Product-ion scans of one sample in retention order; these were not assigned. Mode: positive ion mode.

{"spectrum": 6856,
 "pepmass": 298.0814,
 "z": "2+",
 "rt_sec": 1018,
 "ions": [[226.0424, 0.021], [267.9980, 0.033], [282.0507, 0.109], [284.0301, 0.179], [300.0615, 1.000]]}

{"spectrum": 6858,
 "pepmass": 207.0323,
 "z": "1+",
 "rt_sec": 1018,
 "ions": [[60.0557, 0.769], [64.9773, 0.378], [68.0221, 0.257], [91.9976, 0.348], [107.0855, 0.371], [109.0648, 0.339], [207.0320, 1.000]]}

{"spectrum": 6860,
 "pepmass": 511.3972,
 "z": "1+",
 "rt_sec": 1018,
 "ions": [[51.9397, 0.672], [77.0529, 0.749], [80.9478, 0.891], [89.1256, 0.804], [371.3458, 1.000], [399.4856, 0.935]]}

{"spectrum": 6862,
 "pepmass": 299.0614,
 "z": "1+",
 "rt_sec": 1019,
 "ions": [[62.9819, 0.060], [73.0470, 0.056], [91.0573, 0.123], [135.0023, 0.146], [166.0956, 0.059], [249.7342, 0.065], [267.0176, 0.108], [268.9959, 0.166], [283.0481, 0.467], [285.0277, 1.000], [299.0629, 0.302]]}

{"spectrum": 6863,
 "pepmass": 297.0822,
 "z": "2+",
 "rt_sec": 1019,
 "ions": [[73.0467, 0.020], [91.0572, 0.030], [225.0424, 0.027], [266.9984, 0.034], [281.0500, 0.104], [283.0298, 0.188], [299.0609, 1.000]]}

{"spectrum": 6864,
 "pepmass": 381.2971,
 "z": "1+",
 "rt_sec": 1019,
 "ions": [[209.0781, 0.154], [309.7404, 0.165], [356.1515, 0.177], [381.2945, 1.000]]}

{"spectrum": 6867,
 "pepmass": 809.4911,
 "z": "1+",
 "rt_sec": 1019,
 "ions": [[69.0700, 0.733], [72.8894, 0.574], [85.1013, 0.684], [91.9988, 0.834], [97.1009, 1.000], [128.0911, 0.722], [214.7982, 0.829], [252.7739, 0.656]]}

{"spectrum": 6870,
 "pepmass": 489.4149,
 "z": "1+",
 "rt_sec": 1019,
 "ions": [[82.1185, 0.970], [116.0301, 0.746], [121.1504, 0.754], [211.9930, 0.789], [239.9862, 0.813], [295.8005, 0.868], [352.7718, 0.777], [371.1599, 1.000]]}

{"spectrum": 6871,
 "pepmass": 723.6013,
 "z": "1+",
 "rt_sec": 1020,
 "ions": [[59.0371, 0.082], [67.0026, 0.085], [141.0025, 0.090], [173.9786, 0.090], [200.2099, 0.089], [492.4288, 0.095], [544.3011, 0.099], [612.2027, 0.097], [723.5982, 1.000]]}

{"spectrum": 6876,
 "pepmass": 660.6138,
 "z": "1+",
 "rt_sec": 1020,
 "ions": [[75.9376, 0.045], [103.0326, 0.036], [153.0029, 0.147], [155.0186, 0.135], [156.0473, 0.045], [171.0137, 1.000], [246.1812, 0.047], [272.8162, 0.048], [390.4353, 0.044], [391.3051, 0.314], [407.3003, 0.061], [545.1840, 0.045], [643.5851, 0.272]]}

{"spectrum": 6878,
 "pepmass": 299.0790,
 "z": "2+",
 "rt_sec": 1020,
 "ions": [[91.0571, 0.030], [268.9972, 0.024], [283.0478, 0.079], [285.0273, 0.184], [301.0587, 1.000]]}

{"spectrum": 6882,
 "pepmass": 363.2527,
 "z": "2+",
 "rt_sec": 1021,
 "ions": [[57.0700, 0.879], [99.1167, 0.025], [104.9926, 0.020], [149.0231, 1.000]]}

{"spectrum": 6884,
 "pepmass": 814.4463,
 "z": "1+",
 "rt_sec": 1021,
 "ions": [[88.8792, 0.812], [108.0756, 0.750], [384.2639, 1.000], [727.7278, 0.989]]}

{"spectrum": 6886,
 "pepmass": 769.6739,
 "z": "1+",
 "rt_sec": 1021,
 "ions": [[101.0720, 0.174], [197.0111, 0.207], [213.0055, 0.271], [214.9858, 0.556], [229.0013, 1.000], [250.8412, 0.161], [505.4579, 0.188], [616.2331, 0.198], [769.6627, 0.373]]}

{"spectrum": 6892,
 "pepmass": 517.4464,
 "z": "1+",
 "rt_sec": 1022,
 "ions": [[60.0219, 0.844], [67.9622, 0.915], [74.8806, 0.833], [80.9476, 0.842], [157.8362, 0.894], [273.7063, 0.973], [339.8053, 1.000]]}

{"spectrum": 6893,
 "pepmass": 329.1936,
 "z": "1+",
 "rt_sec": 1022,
 "ions": [[62.9819, 0.052], [98.9840, 1.000], [123.0414, 0.187], [137.0572, 0.074], [164.9197, 0.095], [181.0833, 0.073], [183.0629, 0.121], [197.0780, 0.138], [255.1195, 0.185], [261.1102, 0.082], [290.1919, 0.070]]}

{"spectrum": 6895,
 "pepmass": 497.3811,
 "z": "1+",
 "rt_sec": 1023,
 "ions": [[224.0556, 0.257], [271.8311, 0.254], [332.7249, 0.261], [406.9076, 0.255], [497.3799, 1.000]]}

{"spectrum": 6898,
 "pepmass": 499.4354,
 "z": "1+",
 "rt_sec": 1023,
 "ions": [[137.0084, 0.039], [153.0029, 0.198], [155.0183, 0.202], [171.0135, 1.000], [221.1033, 0.029], [223.1174, 0.055], [239.1127, 0.192], [391.3040, 0.112], [470.5274, 0.024], [475.3976, 0.084]]}

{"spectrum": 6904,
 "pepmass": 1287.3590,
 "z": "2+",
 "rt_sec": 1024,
 "ions": [[225.0425, 0.255], [268.9768, 0.173], [285.0088, 0.797], [286.0081, 0.196], [299.0607, 0.676], [300.0595, 0.176], [301.0591, 0.128], [355.0677, 1.000], [356.0711, 0.454], [357.0688, 0.180], [359.0270, 0.766], [360.0288, 0.191], [1106.3988, 0.121], [1112.7799, 0.121]]}

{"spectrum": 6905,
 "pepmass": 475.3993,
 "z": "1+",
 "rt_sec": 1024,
 "ions": [[64.9774, 0.731], [65.0608, 0.239], [171.0138, 1.000], [228.9828, 0.513], [357.1465, 0.380], [421.0799, 0.357]]}

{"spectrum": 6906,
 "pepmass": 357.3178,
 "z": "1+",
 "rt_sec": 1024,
 "ions": [[61.0105, 0.079], [70.8925, 0.025], [77.0050, 0.163], [79.0211, 0.032], [80.9474, 0.025], [93.0365, 0.049], [95.0157, 1.000], [105.0363, 0.069], [111.0965, 0.026], [117.0730, 0.051], [131.0888, 0.033], [209.0778, 0.037], [254.1553, 0.030], [329.9228, 0.030]]}

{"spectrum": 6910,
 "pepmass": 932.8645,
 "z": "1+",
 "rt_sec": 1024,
 "ions": [[69.0698, 0.787], [83.9936, 0.787], [95.0852, 1.000], [184.0728, 0.990], [323.1963, 0.764], [435.6727, 0.899], [633.5797, 0.998], [872.6318, 0.859]]}

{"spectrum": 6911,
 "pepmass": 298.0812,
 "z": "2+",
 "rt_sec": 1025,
 "ions": [[73.0467, 0.020], [91.0572, 0.026], [267.9990, 0.039], [282.0506, 0.097], [283.0295, 0.025], [284.0305, 0.207], [300.0615, 1.000]]}

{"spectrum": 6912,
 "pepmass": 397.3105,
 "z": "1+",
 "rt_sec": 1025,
 "ions": [[55.0738, 0.265], [61.9146, 0.325], [80.9477, 0.671], [89.1110, 0.332], [91.9930, 0.371], [357.1563, 0.401], [397.3130, 1.000]]}

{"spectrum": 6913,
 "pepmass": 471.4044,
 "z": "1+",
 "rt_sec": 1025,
 "ions": [[88.9791, 0.052], [121.8694, 0.051], [151.0238, 0.222], [153.0026, 0.060], [153.0394, 0.631], [167.0186, 0.505], [169.0343, 0.777], [171.0130, 0.064], [185.0293, 1.000], [237.1331, 0.424], [253.1283, 0.066], [293.0249, 0.058], [356.2383, 0.059], [405.3197, 0.244]]}

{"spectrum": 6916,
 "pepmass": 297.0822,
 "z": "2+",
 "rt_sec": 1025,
 "ions": [[73.0467, 0.024], [91.0571, 0.029], [225.0423, 0.024], [266.9984, 0.031], [281.0502, 0.097], [283.0298, 0.201], [299.0610, 1.000]]}

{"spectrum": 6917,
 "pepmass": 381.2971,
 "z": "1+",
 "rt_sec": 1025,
 "ions": [[143.9367, 0.147], [143.9482, 0.160], [158.0472, 0.166], [297.0200, 0.188], [348.2762, 0.168], [356.0439, 0.168], [376.1563, 0.202], [381.2953, 1.000]]}

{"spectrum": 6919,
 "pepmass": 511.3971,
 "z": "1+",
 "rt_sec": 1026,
 "ions": [[54.9708, 0.540], [356.1484, 0.748], [489.8959, 1.000], [508.2858, 0.840]]}

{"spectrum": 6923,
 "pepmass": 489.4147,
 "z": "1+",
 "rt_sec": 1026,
 "ions": [[52.9310, 0.346], [67.0003, 0.431], [91.9980, 1.000], [121.0671, 0.455], [123.0414, 0.535], [169.0350, 0.513], [215.7990, 0.542], [397.3966, 0.509], [439.8848, 0.606]]}

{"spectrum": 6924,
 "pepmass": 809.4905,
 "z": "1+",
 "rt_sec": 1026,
 "ions": [[59.8875, 0.543], [81.0697, 0.769], [91.9912, 1.000], [113.8782, 0.558], [121.9291, 0.585], [264.7925, 0.720], [300.8990, 0.731], [321.3899, 0.676], [457.3538, 0.727]]}

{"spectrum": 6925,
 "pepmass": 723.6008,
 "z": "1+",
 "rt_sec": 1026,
 "ions": [[51.0531, 0.074], [91.9984, 0.248], [172.1222, 0.120], [231.2890, 0.117], [356.1920, 0.124], [418.2498, 0.126], [418.6953, 0.107], [483.2739, 0.131], [511.3826, 0.110], [723.5990, 1.000]]}

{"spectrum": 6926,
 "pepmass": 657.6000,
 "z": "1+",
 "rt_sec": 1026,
 "ions": [[57.0401, 0.181], [67.9764, 0.209], [102.9366, 0.226], [105.0698, 0.732], [247.8718, 0.281], [358.3089, 1.000], [384.3248, 0.538], [400.6832, 0.244], [422.7560, 0.267], [434.4032, 0.356]]}

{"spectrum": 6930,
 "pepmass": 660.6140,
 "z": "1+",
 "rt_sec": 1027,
 "ions": [[61.9521, 0.035], [120.8781, 0.041], [153.0033, 0.209], [155.0185, 0.253], [171.0136, 1.000], [193.8950, 0.043], [266.2815, 0.040], [391.3044, 0.362], [407.2990, 0.046], [483.5232, 0.045], [643.5898, 0.281]]}

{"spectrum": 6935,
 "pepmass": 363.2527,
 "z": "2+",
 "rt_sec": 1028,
 "ions": [[57.0700, 0.940], [91.9914, 0.033], [99.1167, 0.032], [104.9918, 0.022], [149.0230, 1.000], [384.5817, 0.020]]}

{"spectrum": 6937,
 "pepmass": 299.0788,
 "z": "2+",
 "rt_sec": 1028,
 "ions": [[73.0467, 0.020], [268.9957, 0.033], [283.0482, 0.107], [285.0274, 0.208], [301.0587, 1.000]]}

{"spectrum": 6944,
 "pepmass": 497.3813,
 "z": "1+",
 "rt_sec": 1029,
 "ions": [[84.9958, 0.542], [91.9923, 0.708], [102.9814, 0.599], [191.9794, 0.648], [249.8345, 0.598], [257.3090, 0.666], [483.9303, 0.686], [497.3815, 1.000]]}

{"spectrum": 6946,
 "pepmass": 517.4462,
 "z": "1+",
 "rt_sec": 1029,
 "ions": [[192.8084, 0.742], [202.1989, 0.788], [391.8948, 1.000]]}

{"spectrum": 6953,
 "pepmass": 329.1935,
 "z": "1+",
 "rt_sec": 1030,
 "ions": [[53.9626, 0.054], [98.9840, 1.000], [123.0411, 0.101], [137.0564, 0.091], [174.0287, 0.068], [174.9908, 0.083], [181.0835, 0.071], [183.0628, 0.105], [197.0775, 0.137], [255.1197, 0.159], [277.8717, 0.067], [296.3015, 0.073]]}

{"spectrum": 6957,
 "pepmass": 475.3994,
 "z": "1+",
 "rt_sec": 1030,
 "ions": [[64.9774, 0.559], [74.0706, 0.283], [91.9970, 0.443], [101.9694, 0.369], [128.1127, 0.286], [155.0174, 0.346], [171.0134, 1.000], [242.9931, 0.334], [449.8632, 0.390]]}

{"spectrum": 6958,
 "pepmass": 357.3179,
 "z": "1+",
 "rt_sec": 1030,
 "ions": [[61.0105, 0.073], [75.0261, 0.044], [77.0052, 0.168], [79.0207, 0.041], [91.9985, 0.059], [93.0365, 0.058], [95.0157, 1.000], [105.0367, 0.053], [117.0727, 0.039], [122.1274, 0.023], [169.1261, 0.027], [197.0783, 0.029], [279.1797, 0.029]]}

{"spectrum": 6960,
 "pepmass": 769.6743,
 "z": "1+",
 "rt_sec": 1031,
 "ions": [[57.0698, 0.236], [89.0126, 0.250], [89.0742, 0.368], [93.0362, 0.272], [147.8150, 0.319], [197.0115, 0.442], [213.0062, 0.455], [214.9855, 0.667], [229.0012, 1.000], [265.3078, 0.355], [314.8889, 0.317], [500.0803, 0.340], [623.2775, 0.328]]}

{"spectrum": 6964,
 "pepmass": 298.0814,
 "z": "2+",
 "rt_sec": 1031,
 "ions": [[267.9980, 0.029], [282.0503, 0.090], [283.0295, 0.021], [284.0302, 0.188], [300.0617, 1.000]]}

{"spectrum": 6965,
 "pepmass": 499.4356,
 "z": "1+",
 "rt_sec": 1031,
 "ions": [[137.0080, 0.031], [153.0030, 0.179], [155.0187, 0.220], [171.0136, 1.000], [216.0634, 0.020], [221.1024, 0.030], [223.1175, 0.057], [239.1123, 0.136], [391.3035, 0.096], [475.3970, 0.094]]}

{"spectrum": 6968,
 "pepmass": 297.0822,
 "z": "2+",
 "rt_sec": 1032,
 "ions": [[73.0466, 0.025], [91.0572, 0.034], [225.0423, 0.027], [266.9980, 0.034], [281.0502, 0.108], [283.0298, 0.205], [299.0610, 1.000]]}

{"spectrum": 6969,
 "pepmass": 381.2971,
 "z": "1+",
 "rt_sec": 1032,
 "ions": [[53.9573, 0.176], [69.0706, 0.193], [172.9439, 0.233], [229.0006, 0.273], [352.7043, 0.284], [381.2949, 1.000]]}

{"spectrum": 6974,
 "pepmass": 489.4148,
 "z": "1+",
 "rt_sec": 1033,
 "ions": [[64.9294, 0.474], [91.9976, 1.000], [96.0288, 0.582], [127.0020, 0.492], [169.1521, 0.530], [192.0789, 0.593]]}

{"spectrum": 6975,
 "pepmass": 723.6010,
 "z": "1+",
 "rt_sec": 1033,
 "ions": [[88.0418, 0.099], [120.1435, 0.108], [257.1734, 0.136], [331.2452, 0.126], [354.8902, 0.121], [356.3927, 0.127], [615.1886, 0.135], [695.5786, 0.184], [697.7051, 0.154], [723.5992, 1.000]]}

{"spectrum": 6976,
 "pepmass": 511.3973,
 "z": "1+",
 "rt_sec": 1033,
 "ions": [[50.9437, 0.413], [67.9995, 0.498], [91.9914, 1.000], [452.3033, 0.493]]}

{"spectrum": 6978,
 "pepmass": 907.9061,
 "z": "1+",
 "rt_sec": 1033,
 "ions": [[95.0859, 0.520], [102.0610, 0.505], [184.0727, 1.000], [316.0379, 0.559], [387.8339, 0.526], [666.5281, 0.774], [747.5186, 0.703]]}

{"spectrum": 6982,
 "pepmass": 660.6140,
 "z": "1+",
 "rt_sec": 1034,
 "ions": [[107.9774, 0.043], [137.0082, 0.054], [153.0034, 0.145], [155.0190, 0.285], [171.0138, 1.000], [350.3012, 0.045], [391.3063, 0.371], [550.6403, 0.048], [643.5851, 0.252]]}

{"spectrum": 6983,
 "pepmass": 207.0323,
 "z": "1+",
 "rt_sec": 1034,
 "ions": [[60.0557, 1.000], [64.9774, 0.712], [68.9810, 0.341], [95.9663, 0.367], [149.1331, 0.446], [161.0955, 0.389], [182.0191, 0.420], [207.0326, 0.988]]}

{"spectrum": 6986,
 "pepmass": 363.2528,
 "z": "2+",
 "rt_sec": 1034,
 "ions": [[57.0701, 0.956], [99.1168, 0.032], [149.0231, 1.000], [167.0340, 0.023], [173.8580, 0.020], [240.1170, 0.023]]}

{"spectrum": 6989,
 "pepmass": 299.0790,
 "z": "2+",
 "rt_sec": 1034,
 "ions": [[91.0570, 0.020], [268.9955, 0.030], [283.0484, 0.090], [285.0272, 0.191], [301.0585, 1.000]]}

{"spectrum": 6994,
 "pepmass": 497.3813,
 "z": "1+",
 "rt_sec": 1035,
 "ions": [[53.9679, 0.253], [143.0806, 0.311], [299.0751, 0.261], [497.3775, 1.000]]}

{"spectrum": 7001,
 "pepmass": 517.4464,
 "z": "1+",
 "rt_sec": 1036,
 "ions": [[82.9163, 0.890], [87.0508, 0.797], [89.0007, 0.773], [102.8640, 0.889], [171.0134, 1.000], [280.7441, 0.921], [402.8906, 0.908], [436.7268, 0.950]]}

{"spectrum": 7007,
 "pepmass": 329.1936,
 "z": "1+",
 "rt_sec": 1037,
 "ions": [[68.1014, 0.075], [98.9840, 1.000], [123.0413, 0.097], [137.0568, 0.108], [164.9210, 0.102], [183.0626, 0.152], [197.0780, 0.167], [255.1200, 0.090], [329.1943, 0.113]]}

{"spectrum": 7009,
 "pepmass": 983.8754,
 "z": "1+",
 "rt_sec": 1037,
 "ions": [[105.0696, 0.140], [233.9651, 0.093], [272.7220, 0.093], [296.7957, 0.078], [299.1454, 0.112], [384.3254, 1.000], [401.3525, 0.575], [630.1652, 0.084], [665.5931, 0.273], [744.2204, 0.101]]}

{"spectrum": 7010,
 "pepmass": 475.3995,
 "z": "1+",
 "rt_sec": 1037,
 "ions": [[64.9775, 1.000], [171.0129, 0.620], [244.1872, 0.545], [308.3207, 0.664], [309.3047, 0.638]]}

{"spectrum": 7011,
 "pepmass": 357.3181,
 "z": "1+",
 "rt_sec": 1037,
 "ions": [[61.0105, 0.055], [75.0258, 0.029], [77.0052, 0.135], [79.0208, 0.052], [93.0367, 0.055], [95.0157, 1.000], [105.0366, 0.075], [117.0729, 0.041], [131.0888, 0.044], [209.0768, 0.054], [259.2260, 0.029], [264.7981, 0.035], [284.8055, 0.038], [332.9739, 0.040]]}

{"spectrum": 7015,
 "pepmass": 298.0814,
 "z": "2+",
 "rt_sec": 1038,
 "ions": [[91.0572, 0.025], [267.9993, 0.037], [282.0503, 0.094], [284.0302, 0.193], [300.0616, 1.000]]}

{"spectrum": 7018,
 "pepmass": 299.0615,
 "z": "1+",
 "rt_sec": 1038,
 "ions": [[73.0467, 0.071], [91.0571, 0.135], [135.0025, 0.140], [225.0437, 0.054], [227.0399, 0.052], [229.7854, 0.051], [232.0607, 0.060], [267.0184, 0.060], [268.9970, 0.185], [281.0578, 0.076], [283.0480, 0.366], [285.0274, 1.000], [292.0557, 0.057], [299.0625, 0.242]]}

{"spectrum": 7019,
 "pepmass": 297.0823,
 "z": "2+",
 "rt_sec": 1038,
 "ions": [[73.0467, 0.022], [91.0572, 0.034], [225.0419, 0.025], [266.9984, 0.041], [281.0502, 0.104], [283.0298, 0.199], [299.0610, 1.000]]}

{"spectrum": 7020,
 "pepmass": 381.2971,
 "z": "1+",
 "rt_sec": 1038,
 "ions": [[57.0465, 0.151], [95.9528, 0.213], [101.0595, 0.268], [176.2296, 0.240], [214.9853, 0.248], [339.4040, 0.230], [381.2953, 1.000]]}

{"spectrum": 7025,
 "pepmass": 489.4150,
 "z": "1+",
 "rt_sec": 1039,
 "ions": [[51.2881, 0.721], [51.4018, 0.622], [57.2871, 0.652], [61.2509, 0.790], [62.7097, 0.757], [65.5617, 0.672], [88.9819, 0.859], [118.6401, 1.000], [126.4043, 0.783], [130.9561, 0.807], [312.8810, 0.880]]}

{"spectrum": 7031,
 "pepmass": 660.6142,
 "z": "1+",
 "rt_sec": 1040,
 "ions": [[92.1043, 0.052], [153.0028, 0.087], [155.0188, 0.235], [171.0136, 1.000], [391.3043, 0.357], [616.0786, 0.067], [643.5853, 0.233]]}

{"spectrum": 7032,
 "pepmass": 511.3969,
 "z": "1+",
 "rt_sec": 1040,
 "ions": [[57.4549, 0.581], [101.2290, 0.742], [120.8577, 1.000], [121.4326, 0.725], [138.8063, 0.800], [142.5053, 0.762], [176.4639, 0.758], [181.5659, 0.929], [197.5921, 0.762], [213.6331, 0.891], [215.4711, 0.742], [263.4576, 0.916], [335.6385, 0.852]]}

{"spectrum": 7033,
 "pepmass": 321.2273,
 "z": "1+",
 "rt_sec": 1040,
 "ions": [[51.0729, 0.299], [68.9966, 0.310], [79.0911, 0.331], [80.9478, 1.000], [98.9839, 0.873], [104.9923, 0.519], [262.9789, 0.412]]}

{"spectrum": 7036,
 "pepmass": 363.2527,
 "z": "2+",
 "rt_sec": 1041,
 "ions": [[57.0700, 0.920], [68.0312, 0.022], [83.5429, 0.023], [99.1167, 0.039], [104.9923, 0.020], [111.9725, 0.020], [149.0231, 1.000], [150.5859, 0.023], [167.0329, 0.038]]}

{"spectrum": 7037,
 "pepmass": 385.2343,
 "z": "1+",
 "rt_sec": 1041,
 "ions": [[78.0266, 0.052], [113.1348, 0.069], [123.0415, 0.067], [209.9903, 0.066], [268.9782, 0.075], [287.1243, 0.115], [324.3260, 0.342], [355.8139, 0.068], [385.2338, 1.000]]}

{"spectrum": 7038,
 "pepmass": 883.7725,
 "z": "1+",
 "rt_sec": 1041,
 "ions": [[88.9957, 0.646], [91.0294, 0.539], [144.1478, 0.654], [173.7890, 0.759], [491.4553, 0.655], [583.9055, 0.883], [697.5148, 0.670], [883.7644, 1.000]]}

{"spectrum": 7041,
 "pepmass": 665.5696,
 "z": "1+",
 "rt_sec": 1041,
 "ions": [[51.9533, 0.326], [62.9486, 0.265], [63.0881, 0.237], [71.0615, 0.289], [100.1119, 0.726], [160.1762, 0.327], [186.9966, 0.288], [352.0180, 0.362], [381.3810, 0.815], [383.3970, 1.000], [647.6462, 0.829], [665.5629, 0.436]]}

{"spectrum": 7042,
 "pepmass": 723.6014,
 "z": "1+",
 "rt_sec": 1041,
 "ions": [[71.9804, 0.140], [121.0871, 0.126], [185.1414, 0.141], [193.0115, 0.127], [723.5991, 1.000]]}

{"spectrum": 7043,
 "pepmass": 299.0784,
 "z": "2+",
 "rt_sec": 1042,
 "ions": [[73.0466, 0.021], [268.9957, 0.038], [283.0483, 0.111], [285.0275, 0.207], [301.0587, 1.000]]}

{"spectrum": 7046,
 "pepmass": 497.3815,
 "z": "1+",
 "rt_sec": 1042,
 "ions": [[66.0233, 0.684], [286.9107, 0.918], [420.4652, 0.975], [497.3760, 1.000]]}

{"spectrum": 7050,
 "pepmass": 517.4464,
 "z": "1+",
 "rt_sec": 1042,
 "ions": [[52.3720, 0.681], [69.9380, 0.857], [88.5558, 0.874], [94.6569, 0.890], [102.3008, 1.000], [143.5334, 0.861], [160.5808, 0.907], [272.2781, 0.933], [463.8323, 0.943]]}

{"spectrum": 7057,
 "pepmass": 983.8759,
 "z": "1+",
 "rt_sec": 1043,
 "ions": [[113.8732, 0.133], [170.9193, 0.151], [215.1929, 0.120], [384.3246, 1.000], [401.3510, 0.517], [930.1232, 0.142]]}

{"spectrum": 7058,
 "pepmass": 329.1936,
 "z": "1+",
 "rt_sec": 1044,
 "ions": [[59.0348, 0.075], [60.9600, 0.070], [98.9840, 1.000], [123.0416, 0.114], [137.0356, 0.076], [164.9201, 0.283], [183.0633, 0.151], [197.0786, 0.141], [255.1194, 0.193]]}

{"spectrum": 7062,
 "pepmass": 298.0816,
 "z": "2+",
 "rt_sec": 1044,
 "ions": [[91.0571, 0.023], [267.9983, 0.031], [282.0505, 0.102], [284.0304, 0.204], [300.0616, 1.000]]}

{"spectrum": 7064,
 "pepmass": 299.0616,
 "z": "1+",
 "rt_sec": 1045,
 "ions": [[62.9818, 0.069], [68.0650, 0.046], [73.9859, 0.041], [75.8761, 0.045], [91.0573, 0.110], [97.9275, 0.042], [135.0025, 0.149], [227.0405, 0.093], [259.9788, 0.055], [268.9949, 0.129], [283.0482, 0.468], [285.0271, 1.000], [299.0606, 0.204]]}

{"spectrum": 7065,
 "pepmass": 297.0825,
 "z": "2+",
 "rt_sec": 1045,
 "ions": [[73.0468, 0.022], [91.0572, 0.030], [225.0424, 0.024], [266.9981, 0.034], [281.0502, 0.104], [283.0297, 0.193], [299.0609, 1.000]]}

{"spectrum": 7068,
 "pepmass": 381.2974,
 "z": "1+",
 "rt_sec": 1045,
 "ions": [[62.9818, 0.427], [99.1024, 0.419], [214.1283, 0.476], [264.9420, 0.456], [359.0642, 0.573], [381.2961, 1.000]]}

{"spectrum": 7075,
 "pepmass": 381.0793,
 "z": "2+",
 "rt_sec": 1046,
 "ions": [[64.0958, 0.593], [66.3024, 0.583], [73.4068, 0.756], [75.5682, 0.637], [77.5832, 0.734], [100.2634, 0.658], [118.7547, 0.618], [143.6732, 0.688], [284.6060, 0.908], [329.0997, 0.707], [381.0749, 1.000]]}

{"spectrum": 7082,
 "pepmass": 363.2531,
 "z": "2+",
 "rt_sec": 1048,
 "ions": [[57.0700, 0.872], [68.7061, 0.030], [102.7802, 0.027], [104.9925, 0.043], [121.1949, 0.038], [149.0231, 1.000], [164.9210, 0.043], [169.2128, 0.031]]}

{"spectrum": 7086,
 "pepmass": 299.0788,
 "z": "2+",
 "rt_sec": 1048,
 "ions": [[135.0027, 0.028], [268.9941, 0.022], [283.0486, 0.095], [285.0274, 0.210], [301.0586, 1.000]]}

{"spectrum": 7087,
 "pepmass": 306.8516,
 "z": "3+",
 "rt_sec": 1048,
 "ions": [[68.1705, 0.022], [82.4064, 0.021], [88.9835, 0.022], [119.9277, 0.022], [127.0387, 0.023], [164.9202, 1.000], [171.0141, 0.028], [177.7583, 0.020], [185.3254, 0.022], [306.8506, 0.213], [418.6140, 0.021], [483.5445, 0.027]]}

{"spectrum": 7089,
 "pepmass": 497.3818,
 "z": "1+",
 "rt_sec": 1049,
 "ions": [[97.9172, 0.607], [103.9107, 0.736], [469.8175, 0.806], [497.3763, 1.000]]}

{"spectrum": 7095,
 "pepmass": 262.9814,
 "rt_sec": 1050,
 "ions": [[204.9136, 0.853], [221.4370, 1.000]]}

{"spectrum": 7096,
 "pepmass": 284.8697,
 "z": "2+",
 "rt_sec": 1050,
 "ions": [[62.9817, 0.030], [164.9203, 1.000], [303.0577, 0.027]]}

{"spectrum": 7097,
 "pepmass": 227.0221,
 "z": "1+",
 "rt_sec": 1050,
 "ions": [[62.9817, 1.000], [109.0645, 0.429], [123.0803, 0.594], [169.0854, 0.455]]}

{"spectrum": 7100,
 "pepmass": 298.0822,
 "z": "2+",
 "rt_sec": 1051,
 "ions": [[91.0573, 0.024], [226.0426, 0.022], [267.9986, 0.024], [282.0506, 0.092], [284.0303, 0.168], [300.0616, 1.000]]}

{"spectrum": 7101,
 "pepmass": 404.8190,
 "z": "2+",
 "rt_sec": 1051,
 "ions": [[164.9202, 1.000], [284.8691, 0.166], [306.8516, 0.135]]}

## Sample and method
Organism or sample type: Homo sapiens
MS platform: Thermo Q Exactive Orbitrap
Method: reversed phase C18, positive mode
Strain: A549
Time: 24 hours
Material: lung cancer cells
Genotype: wild type
This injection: sample source: A549 cell line
Project: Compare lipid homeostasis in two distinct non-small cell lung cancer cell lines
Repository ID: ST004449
